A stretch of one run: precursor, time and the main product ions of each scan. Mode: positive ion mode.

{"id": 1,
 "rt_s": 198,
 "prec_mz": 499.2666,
 "m_z": [151.038, 155.120, 163.074, 175.075, 179.074, 191.064, 203.035, 210.125, 210.992, 251.085, 263.120, 269.083, 272.088, 291.160, 295.090, 298.022, 328.131, 335.161, 353.217, 362.234, 367.236, 371.953, 389.714, 404.176, 428.223, 429.703, 444.207, 449.178, 449.250, 450.191, 462.223, 470.798, 481.774, 481.929, 496.220, 497.318],
 "RelativeIntensity": [633, 788, 844, 662, 605, 605, 591, 577, 605, 619, 605, 732, 999, 577, 675, 689, 662, 662, 633, 718, 774, 619, 718, 647, 788, 662, 662, 605, 703, 858, 619, 830, 703, 718, 788, 788]}

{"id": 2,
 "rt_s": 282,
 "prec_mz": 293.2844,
 "m_z": [77.876, 99.044, 102.101, 115.066, 118.039, 135.081, 135.922, 143.126, 145.106, 151.058, 158.880, 160.133, 161.022, 161.135, 162.072, 171.135, 179.069, 185.132, 189.185, 191.145, 193.015, 194.155, 199.097, 211.077, 234.107, 234.156, 235.168, 238.770, 238.856, 248.084, 249.125, 268.200, 273.216],
 "RelativeIntensity": [82, 122, 102, 172, 96, 119, 157, 134, 134, 146, 93, 999, 29, 291, 108, 131, 87, 61, 41, 175, 131, 117, 175, 146, 178, 114, 70, 79, 29, 29, 149, 131, 128]}

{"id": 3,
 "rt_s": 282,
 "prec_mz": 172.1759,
 "m_z": [113.943, 115.031, 122.088, 127.094, 130.007, 133.012, 142.125, 155.113, 157.087, 164.087],
 "RelativeIntensity": [615, 711, 942, 596, 711, 999, 577, 634, 846, 769]}

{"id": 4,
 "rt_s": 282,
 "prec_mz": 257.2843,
 "m_z": [109.067, 126.100, 153.126, 166.007, 167.019, 188.065, 195.096, 198.079, 215.090, 219.204, 223.051, 236.105, 236.130, 240.236, 245.187, 247.188, 255.132, 255.259],
 "RelativeIntensity": [583, 999, 616, 450, 832, 866, 766, 716, 733, 583, 666, 683, 600, 733, 516, 500, 550, 616]}

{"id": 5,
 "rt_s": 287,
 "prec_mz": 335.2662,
 "m_z": [97.989, 116.048, 122.980, 130.993, 135.005, 167.075, 184.993, 191.136, 198.968, 235.913, 238.822, 242.989, 243.063, 271.193, 272.013, 277.174, 277.293, 279.222, 279.271, 280.227, 281.130, 291.259, 293.134, 293.168, 311.297, 316.175, 325.729, 333.214],
 "RelativeIntensity": [687, 297, 687, 655, 531, 655, 531, 999, 562, 531, 265, 812, 546, 562, 234, 593, 297, 671, 218, 655, 593, 889, 765, 889, 172, 531, 531, 702]}

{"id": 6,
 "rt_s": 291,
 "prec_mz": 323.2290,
 "m_z": [100.080, 102.859, 131.947, 151.112, 161.095, 163.074, 169.201, 199.066, 207.094, 214.157, 215.073, 230.181, 233.152, 245.128, 249.110, 261.110, 265.144, 267.021, 267.158, 267.268, 277.154, 277.177, 279.158, 280.130, 280.980, 284.292, 285.280, 303.284, 304.155, 305.175, 306.216, 307.188, 321.123, 321.169, 321.207, 321.237],
 "RelativeIntensity": [375, 466, 358, 433, 341, 300, 308, 316, 258, 350, 441, 316, 300, 266, 400, 241, 266, 408, 350, 999, 375, 366, 375, 325, 241, 275, 749, 458, 433, 408, 325, 341, 375, 716, 558, 266]}

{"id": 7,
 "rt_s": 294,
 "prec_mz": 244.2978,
 "m_z": [112.073, 124.959, 171.026, 174.213, 201.093, 212.144, 222.989, 238.991, 241.113],
 "RelativeIntensity": [867, 754, 999, 320, 999, 961, 980, 735, 754]}

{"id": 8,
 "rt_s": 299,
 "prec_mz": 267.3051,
 "m_z": [121.934, 149.132, 153.001, 153.129, 169.196, 206.001, 209.118, 219.113, 223.126, 224.215, 225.217, 229.225, 231.142, 240.045, 265.143, 265.170],
 "RelativeIntensity": [707, 430, 611, 472, 611, 486, 652, 888, 527, 874, 611, 375, 694, 166, 999, 819]}

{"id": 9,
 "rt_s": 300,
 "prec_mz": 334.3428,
 "m_z": [160.135, 161.042, 169.119, 188.150, 193.114, 193.867, 206.130, 207.206, 253.273, 256.118, 260.304, 261.207, 263.005, 277.180, 280.117, 280.262, 291.290, 296.198, 300.270, 301.183, 315.153, 315.705, 316.282, 317.283, 318.028, 318.251],
 "RelativeIntensity": [180, 263, 251, 144, 185, 180, 215, 197, 215, 275, 138, 191, 233, 239, 263, 269, 144, 203, 227, 239, 233, 126, 999, 329, 227, 269]}

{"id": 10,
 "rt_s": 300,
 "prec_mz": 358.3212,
 "m_z": [95.045, 105.031, 115.083, 121.057, 125.101, 126.098, 127.009, 158.091, 159.075, 208.189, 215.146, 231.121, 243.076, 245.150, 254.246, 257.116, 266.057, 267.093, 279.188, 293.161, 298.208, 298.253, 299.174, 306.147, 311.142, 315.259, 320.186, 331.200, 333.166, 334.991, 339.156, 341.196, 341.240, 342.249, 356.274, 358.320],
 "RelativeIntensity": [255, 185, 220, 150, 280, 230, 255, 170, 160, 160, 120, 465, 210, 160, 290, 195, 190, 275, 160, 255, 200, 145, 210, 255, 215, 170, 170, 305, 225, 180, 255, 160, 999, 964, 579, 295]}

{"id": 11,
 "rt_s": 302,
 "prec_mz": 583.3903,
 "m_z": [97.064, 124.084, 145.101, 146.088, 151.112, 162.985, 166.087, 168.108, 177.105, 178.125, 179.053, 188.107, 193.120, 199.097, 210.111, 221.085, 227.144, 231.120, 232.132, 234.159, 254.138, 267.744, 273.943, 301.222, 302.152, 377.211, 381.213, 396.212, 489.310, 509.287, 529.316, 580.353, 580.582, 581.309, 581.335, 581.371],
 "RelativeIntensity": [589, 755, 589, 743, 538, 576, 730, 666, 589, 563, 576, 909, 602, 692, 679, 538, 755, 551, 640, 589, 602, 755, 704, 563, 615, 717, 538, 602, 576, 730, 563, 794, 820, 781, 768, 999]}

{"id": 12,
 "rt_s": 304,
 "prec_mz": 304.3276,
 "m_z": [91.052, 118.084, 127.112, 151.146, 172.087, 176.884, 183.182, 189.966, 197.083, 197.796, 212.074, 221.203, 223.069, 237.137, 238.259, 240.266, 245.065, 246.100, 250.109, 251.233, 256.263, 258.250, 263.143, 268.263, 269.269, 270.263, 273.735, 279.055, 283.192, 285.148, 285.181, 285.276, 286.274, 286.322, 287.270, 301.201],
 "RelativeIntensity": [136, 121, 127, 121, 106, 127, 118, 150, 147, 109, 144, 127, 147, 121, 159, 133, 106, 133, 142, 121, 121, 121, 127, 404, 109, 118, 124, 165, 118, 112, 115, 142, 999, 144, 180, 109]}

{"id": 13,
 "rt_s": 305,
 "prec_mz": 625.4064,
 "m_z": [121.067, 124.992, 133.079, 144.076, 155.096, 168.104, 177.112, 188.097, 199.122, 203.061, 210.117, 234.070, 241.814, 243.153, 298.153, 304.970, 334.223, 338.270, 349.193, 381.209, 419.241, 423.669, 425.223, 427.100, 483.272, 484.900, 491.262, 517.176, 531.181, 543.084, 597.090, 601.362, 621.983, 622.367, 623.110, 623.373],
 "RelativeIntensity": [328, 403, 320, 432, 634, 440, 999, 350, 365, 320, 380, 403, 343, 507, 425, 380, 313, 343, 313, 380, 440, 418, 350, 313, 336, 388, 447, 336, 403, 373, 470, 373, 470, 418, 395, 641]}

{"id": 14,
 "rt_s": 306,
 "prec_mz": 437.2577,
 "m_z": [111.079, 151.092, 155.103, 171.133, 201.053, 224.066, 225.133, 236.127, 241.035, 291.188, 297.126, 313.206, 316.122, 329.153, 337.191, 343.107, 345.222, 347.081, 369.188, 379.118, 379.192, 380.115, 386.684, 389.196, 395.095, 395.206, 401.266, 405.230, 411.160, 418.252, 419.270, 429.910, 433.159, 435.169, 435.211, 435.268],
 "RelativeIntensity": [282, 352, 230, 218, 205, 333, 263, 230, 230, 340, 224, 275, 288, 327, 211, 224, 301, 275, 211, 263, 250, 301, 243, 340, 250, 218, 211, 243, 269, 230, 211, 218, 211, 275, 211, 999]}

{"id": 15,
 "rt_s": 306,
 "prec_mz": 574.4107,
 "m_z": [109.067, 112.109, 124.084, 133.086, 135.003, 135.118, 155.098, 160.087, 175.081, 199.122, 219.113, 221.135, 227.889, 232.129, 233.124, 237.149, 245.137, 265.194, 269.162, 311.160, 355.874, 387.224, 393.081, 420.273, 427.232, 439.164, 460.984, 461.291, 472.943, 479.060, 479.182, 526.509, 531.342, 555.343, 559.225, 565.032],
 "RelativeIntensity": [568, 431, 999, 979, 500, 431, 470, 450, 411, 441, 441, 490, 441, 950, 500, 558, 460, 421, 470, 450, 460, 421, 470, 421, 421, 500, 627, 450, 490, 578, 431, 872, 441, 568, 431, 431]}

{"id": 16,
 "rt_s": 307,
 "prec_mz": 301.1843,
 "m_z": [96.088, 97.889, 109.100, 129.067, 131.000, 159.106, 163.148, 211.041, 225.074, 235.189, 239.165, 240.242, 241.162, 245.109, 254.246, 255.123, 258.257, 268.996, 271.141, 273.107, 281.214, 282.259, 285.296, 299.164, 299.226, 299.292],
 "RelativeIntensity": [722, 740, 740, 832, 796, 999, 611, 759, 759, 777, 759, 907, 611, 926, 962, 555, 703, 648, 796, 463, 629, 944, 685, 981, 574, 555]}

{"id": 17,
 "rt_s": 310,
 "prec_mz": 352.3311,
 "m_z": [102.091, 107.846, 126.942, 136.996, 149.057, 157.954, 158.039, 179.151, 187.081, 209.121, 223.141, 232.129, 243.101, 255.078, 259.182, 261.214, 263.751, 277.104, 290.096, 296.143, 304.162, 305.674, 309.121, 309.173, 313.171, 313.206, 315.210, 332.179, 335.177, 335.236, 337.181, 339.256, 343.115, 350.239],
 "RelativeIntensity": [492, 661, 577, 506, 999, 478, 225, 464, 830, 718, 478, 577, 605, 478, 534, 563, 534, 605, 380, 661, 324, 802, 464, 563, 422, 436, 309, 675, 478, 492, 718, 309, 577, 267]}

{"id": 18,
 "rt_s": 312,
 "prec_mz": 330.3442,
 "m_z": [139.100, 143.083, 176.059, 190.985, 217.080, 223.090, 227.208, 231.145, 248.137, 254.237, 262.840, 264.279, 269.179, 271.279, 276.145, 292.266, 293.362, 294.280, 295.165, 295.274, 295.302, 295.685, 310.318, 311.206, 312.281, 321.998],
 "RelativeIntensity": [444, 592, 136, 456, 703, 555, 456, 99, 481, 358, 148, 432, 456, 469, 493, 321, 592, 999, 444, 530, 579, 419, 518, 481, 542, 308]}

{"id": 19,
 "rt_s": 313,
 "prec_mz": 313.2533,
 "m_z": [99.076, 105.064, 109.100, 112.120, 115.121, 127.110, 131.003, 132.884, 135.044, 138.084, 139.091, 164.922, 169.878, 192.054, 194.988, 202.169, 203.022, 204.195, 207.080, 227.127, 239.035, 242.168, 250.166, 251.171, 253.213, 255.091, 255.193, 256.033, 256.166, 265.129, 267.152, 269.166, 269.309, 272.279, 295.216, 311.167],
 "RelativeIntensity": [745, 428, 729, 856, 428, 809, 761, 428, 618, 571, 523, 999, 618, 492, 682, 698, 682, 666, 761, 523, 603, 492, 698, 650, 634, 666, 428, 729, 698, 634, 967, 571, 492, 634, 492, 603]}

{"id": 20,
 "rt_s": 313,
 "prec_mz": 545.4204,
 "m_z": [125.094, 133.086, 149.057, 190.093, 221.142, 232.123, 265.158, 269.162, 282.212, 285.942, 286.784, 318.970, 327.202, 333.162, 339.190, 350.225, 397.231, 399.252, 415.230, 431.265, 432.365, 445.236, 446.287, 450.146, 453.208, 494.134, 497.266, 497.821, 500.252, 501.999, 509.207, 509.317, 535.290, 543.219, 543.298, 543.739],
 "RelativeIntensity": [415, 315, 315, 315, 392, 361, 392, 369, 300, 323, 415, 346, 315, 354, 377, 354, 315, 346, 300, 438, 430, 377, 315, 338, 323, 453, 300, 315, 453, 354, 377, 323, 307, 315, 999, 346]}

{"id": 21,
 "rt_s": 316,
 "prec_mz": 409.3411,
 "m_z": [131.000, 143.040, 183.026, 192.134, 219.871, 227.064, 238.063, 239.133, 260.041, 268.265, 270.981, 275.781, 293.205, 306.223, 307.178, 331.055, 335.928, 347.118, 348.135, 351.278, 357.731, 362.179, 364.139, 364.253, 368.385, 372.161, 373.260, 390.230, 392.292, 393.259, 402.196, 407.171, 407.200, 407.246, 407.324, 409.336],
 "RelativeIntensity": [540, 621, 459, 567, 675, 473, 716, 526, 500, 486, 418, 607, 500, 581, 554, 769, 540, 365, 743, 972, 365, 635, 486, 486, 526, 554, 540, 540, 905, 324, 311, 635, 526, 999, 526, 513]}

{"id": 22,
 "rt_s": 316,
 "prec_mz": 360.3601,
 "m_z": [99.076, 99.115, 140.052, 151.097, 161.090, 175.076, 214.146, 235.095, 241.104, 241.215, 242.218, 247.129, 249.160, 250.091, 257.145, 267.884, 268.262, 287.016, 299.219, 305.148, 305.214, 307.272, 312.140, 314.204, 316.688, 318.703, 320.699, 329.153, 340.165, 341.212, 341.245, 343.196, 343.251, 343.281, 358.262, 358.327],
 "RelativeIntensity": [204, 214, 173, 229, 224, 240, 280, 280, 219, 999, 250, 158, 153, 168, 158, 189, 168, 321, 199, 240, 209, 148, 260, 285, 178, 280, 178, 209, 280, 265, 148, 153, 194, 189, 194, 158]}

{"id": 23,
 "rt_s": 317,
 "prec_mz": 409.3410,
 "m_z": [108.051, 111.044, 130.998, 169.121, 177.117, 217.975, 225.116, 253.080, 268.132, 268.291, 288.107, 310.143, 310.893, 311.213, 313.175, 333.271, 336.176, 345.053, 345.090, 347.163, 348.759, 349.205, 351.164, 351.273, 355.000, 361.271, 364.158, 364.667, 375.219, 384.656, 389.267, 389.303, 394.224, 398.370, 402.236, 407.201],
 "RelativeIntensity": [624, 609, 702, 609, 874, 546, 999, 968, 842, 671, 530, 796, 562, 749, 702, 624, 842, 639, 655, 671, 765, 624, 796, 593, 546, 639, 811, 609, 546, 593, 530, 671, 562, 577, 780, 639]}

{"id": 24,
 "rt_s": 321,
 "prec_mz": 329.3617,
 "m_z": [107.068, 157.102, 173.096, 190.782, 195.016, 195.136, 195.990, 208.997, 213.108, 219.211, 222.125, 233.064, 239.130, 239.195, 243.166, 265.116, 267.106, 267.152, 268.265, 269.269, 270.244, 285.276, 286.280, 295.219, 311.227, 313.178, 313.221, 327.189, 327.218, 327.246, 327.331],
 "RelativeIntensity": [529, 455, 529, 500, 646, 426, 676, 749, 529, 602, 691, 691, 720, 558, 485, 455, 661, 794, 999, 631, 544, 441, 588, 426, 529, 544, 573, 691, 441, 514, 455]}

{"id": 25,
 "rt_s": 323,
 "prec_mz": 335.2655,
 "m_z": [95.994, 107.081, 115.032, 129.044, 152.916, 169.077, 184.067, 223.956, 246.113, 257.119, 276.998, 283.092, 292.184, 300.208, 307.133, 310.665, 314.070, 317.188, 319.225, 333.200, 333.696],
 "RelativeIntensity": [583, 583, 616, 416, 583, 749, 566, 599, 666, 266, 616, 616, 316, 616, 733, 999, 449, 383, 649, 566, 183]}

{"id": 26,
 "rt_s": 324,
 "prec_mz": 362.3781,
 "m_z": [106.029, 119.088, 121.096, 131.005, 145.099, 157.012, 158.928, 170.945, 181.953, 200.971, 207.137, 221.218, 223.131, 225.011, 230.150, 244.994, 254.119, 261.255, 262.105, 265.045, 267.337, 304.262, 305.134, 307.227, 308.290, 319.143, 319.193, 320.927, 325.201, 326.298, 342.297, 344.316, 345.316, 360.314, 360.340, 360.692],
 "RelativeIntensity": [364, 277, 266, 219, 231, 306, 219, 179, 289, 208, 219, 185, 219, 248, 196, 185, 277, 179, 202, 254, 306, 248, 323, 179, 283, 237, 283, 237, 202, 289, 191, 999, 381, 283, 208, 237]}

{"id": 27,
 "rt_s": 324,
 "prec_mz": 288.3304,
 "m_z": [112.990, 119.991, 144.101, 160.127, 160.962, 167.037, 178.077, 179.034, 193.999, 194.075, 197.195, 202.180, 226.246, 235.241, 240.257, 243.302, 245.072, 252.277, 259.101, 269.271, 270.276, 271.280, 273.216, 273.255, 273.288, 286.184, 286.255, 286.733],
 "RelativeIntensity": [456, 203, 192, 247, 126, 258, 214, 170, 230, 55, 198, 247, 181, 143, 225, 285, 252, 198, 176, 252, 999, 395, 247, 181, 181, 154, 209, 60]}

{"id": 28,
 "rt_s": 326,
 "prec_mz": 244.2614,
 "m_z": [77.949, 98.973, 99.081, 149.011, 177.154, 181.114, 183.088, 187.057, 191.106, 207.165, 214.024, 226.207, 227.201, 242.050, 242.102, 242.294],
 "RelativeIntensity": [832, 532, 532, 999, 682, 749, 749, 749, 682, 566, 549, 716, 599, 333, 566, 649]}

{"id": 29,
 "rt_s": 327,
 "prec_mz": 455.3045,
 "m_z": [137.864, 156.113, 177.135, 202.954, 209.751, 235.143, 243.169, 263.082, 263.198, 264.135, 272.943, 285.168, 298.198, 321.173, 333.209, 345.016, 346.080, 348.287, 349.730, 350.199, 373.286, 393.219, 397.258, 413.261, 420.203, 423.338, 435.262, 437.248, 437.286, 439.327, 449.719, 452.267, 453.165, 453.241, 453.339, 453.428],
 "RelativeIntensity": [525, 474, 374, 444, 515, 474, 474, 434, 576, 434, 414, 576, 586, 434, 494, 414, 353, 424, 414, 404, 525, 353, 444, 474, 414, 394, 444, 424, 394, 434, 525, 576, 414, 999, 374, 353]}

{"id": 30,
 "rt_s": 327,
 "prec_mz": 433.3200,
 "m_z": [97.113, 116.071, 135.079, 154.131, 155.039, 159.989, 161.093, 179.039, 180.098, 197.050, 203.104, 224.984, 228.183, 229.056, 231.172, 237.145, 237.183, 238.145, 243.097, 272.949, 291.134, 298.167, 315.153, 325.980, 333.176, 334.296, 338.933, 345.970, 354.951, 360.182, 379.157, 391.233, 400.656, 415.225, 431.220, 431.273],
 "RelativeIntensity": [225, 230, 190, 164, 199, 181, 168, 190, 141, 168, 203, 168, 186, 155, 159, 999, 336, 159, 141, 146, 217, 159, 177, 155, 172, 186, 177, 168, 221, 181, 168, 168, 252, 164, 212, 195]}

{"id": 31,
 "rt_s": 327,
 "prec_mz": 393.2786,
 "m_z": [121.098, 123.040, 139.112, 156.818, 177.117, 203.062, 204.923, 228.108, 277.171, 279.162, 279.920, 291.156, 291.198, 294.208, 298.160, 303.031, 303.104, 315.185, 315.273, 317.110, 320.154, 333.173, 336.213, 348.153, 349.145, 349.904, 352.231, 357.013, 373.283, 391.198, 391.240, 391.268],
 "RelativeIntensity": [453, 505, 463, 484, 360, 577, 299, 350, 360, 371, 402, 340, 474, 381, 422, 515, 432, 546, 360, 330, 319, 484, 422, 999, 402, 319, 360, 474, 381, 402, 412, 412]}

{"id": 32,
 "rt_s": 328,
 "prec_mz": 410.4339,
 "m_z": [97.119, 105.070, 108.092, 124.035, 153.090, 186.021, 196.084, 218.131, 223.173, 237.057, 239.182, 250.173, 262.843, 267.161, 268.119, 273.114, 282.273, 299.106, 314.112, 315.150, 320.079, 334.322, 335.214, 337.118, 338.336, 348.339, 349.042, 353.285, 366.181, 367.359, 379.712, 390.210, 393.270, 396.192, 408.208, 408.361],
 "RelativeIntensity": [916, 616, 749, 949, 649, 716, 816, 699, 999, 649, 666, 599, 666, 749, 649, 832, 583, 699, 949, 716, 966, 783, 832, 766, 932, 699, 749, 649, 599, 583, 882, 583, 683, 799, 566, 616]}

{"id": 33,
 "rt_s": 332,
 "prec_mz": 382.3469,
 "m_z": [93.069, 132.096, 149.054, 158.111, 159.149, 160.989, 165.096, 180.117, 192.134, 193.123, 199.164, 222.030, 237.198, 259.044, 262.260, 264.252, 267.161, 279.225, 282.286, 283.725, 291.195, 298.091, 305.190, 323.334, 329.211, 332.868, 334.085, 334.653, 335.101, 344.137, 348.161, 365.229, 366.231, 380.276, 382.345],
 "RelativeIntensity": [999, 583, 650, 716, 633, 616, 700, 566, 483, 950, 533, 616, 849, 533, 750, 616, 616, 766, 816, 566, 500, 899, 783, 700, 816, 633, 650, 816, 750, 550, 866, 916, 516, 483, 599]}

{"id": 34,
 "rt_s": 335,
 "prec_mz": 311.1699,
 "m_z": [109.104, 125.108, 142.940, 143.104, 144.108, 144.939, 147.134, 159.116, 165.080, 175.094, 207.108, 209.118, 212.124, 213.087, 216.066, 229.198, 248.027, 251.083, 258.193, 268.174, 268.268, 275.193, 293.250, 293.342, 294.206, 294.929, 295.229, 296.229, 296.297, 296.986, 309.127],
 "RelativeIntensity": [297, 239, 999, 326, 159, 289, 101, 297, 188, 340, 311, 289, 311, 340, 282, 260, 224, 297, 246, 318, 123, 593, 275, 137, 572, 137, 289, 434, 246, 130, 412]}

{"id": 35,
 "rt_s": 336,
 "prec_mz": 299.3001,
 "m_z": [96.092, 109.096, 135.116, 147.958, 159.011, 177.170, 192.885, 201.160, 202.107, 203.175, 237.162, 239.152, 239.238, 245.198, 251.231, 252.270, 253.241, 253.270, 257.251, 258.247, 260.128, 260.934, 264.265, 274.972, 275.824, 281.247, 282.186, 282.246, 282.278, 282.346, 283.075, 283.283],
 "RelativeIntensity": [251, 208, 267, 214, 203, 251, 230, 160, 272, 182, 374, 203, 246, 326, 283, 214, 203, 219, 556, 230, 289, 107, 246, 112, 134, 272, 150, 219, 999, 80, 272, 235]}

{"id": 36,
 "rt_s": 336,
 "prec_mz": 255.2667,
 "m_z": [121.041, 132.025, 144.087, 148.986, 159.139, 173.156, 193.114, 214.035, 217.194, 219.207, 240.168, 253.172],
 "RelativeIntensity": [479, 104, 895, 791, 853, 708, 999, 666, 687, 187, 666, 770]}

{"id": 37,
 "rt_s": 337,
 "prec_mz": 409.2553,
 "m_z": [112.073, 142.052, 183.037, 195.138, 203.067, 209.132, 293.989, 304.929, 305.131, 306.112, 319.254, 323.925, 325.829, 341.230, 342.039, 343.133, 354.880, 361.198, 366.105, 366.272, 386.277, 386.661, 389.198, 394.344, 407.195, 407.244, 407.376, 407.440],
 "RelativeIntensity": [615, 423, 576, 576, 788, 903, 615, 788, 768, 576, 999, 192, 500, 672, 730, 653, 807, 442, 653, 327, 231, 711, 865, 768, 672, 768, 154, 307]}

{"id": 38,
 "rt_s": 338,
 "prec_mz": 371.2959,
 "m_z": [95.084, 107.087, 115.964, 122.890, 125.099, 127.109, 141.062, 153.001, 153.090, 159.076, 171.105, 173.099, 183.031, 199.229, 202.883, 223.774, 228.123, 245.957, 255.231, 255.310, 258.202, 262.889, 268.260, 281.935, 289.209, 305.980, 311.118, 313.118, 320.296, 326.904, 333.275, 337.118, 341.171, 351.216, 353.319, 369.345],
 "RelativeIntensity": [67, 81, 71, 79, 112, 90, 107, 86, 66, 86, 93, 71, 98, 79, 78, 78, 72, 104, 999, 95, 90, 114, 155, 81, 90, 66, 83, 72, 71, 66, 74, 71, 91, 90, 72, 79]}

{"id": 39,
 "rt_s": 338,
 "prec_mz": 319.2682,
 "m_z": [118.938, 119.086, 130.996, 172.170, 193.153, 229.026, 233.055, 235.241, 240.023, 246.204, 263.231, 277.227, 279.242, 281.130, 286.137, 301.209, 304.134, 316.320, 317.082, 317.172, 317.206, 317.232, 317.323, 317.716],
 "RelativeIntensity": [426, 352, 328, 352, 369, 328, 467, 442, 434, 270, 180, 270, 377, 458, 377, 401, 229, 246, 328, 565, 630, 450, 999, 82]}

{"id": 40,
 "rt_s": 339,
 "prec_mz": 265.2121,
 "m_z": [97.103, 131.003, 144.991, 158.971, 173.958, 179.178, 187.114, 190.771, 211.114, 225.143, 227.133, 236.121, 247.163, 263.129],
 "RelativeIntensity": [829, 829, 641, 811, 811, 999, 905, 302, 735, 584, 905, 905, 923, 641]}

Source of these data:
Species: Homo sapiens
Mass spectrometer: maXis
Study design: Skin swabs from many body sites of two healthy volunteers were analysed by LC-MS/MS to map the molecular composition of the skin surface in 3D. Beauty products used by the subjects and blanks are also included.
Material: skin swab
Clinical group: healthy
Method: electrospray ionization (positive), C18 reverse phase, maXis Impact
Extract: ethanol-water (1:1)
Data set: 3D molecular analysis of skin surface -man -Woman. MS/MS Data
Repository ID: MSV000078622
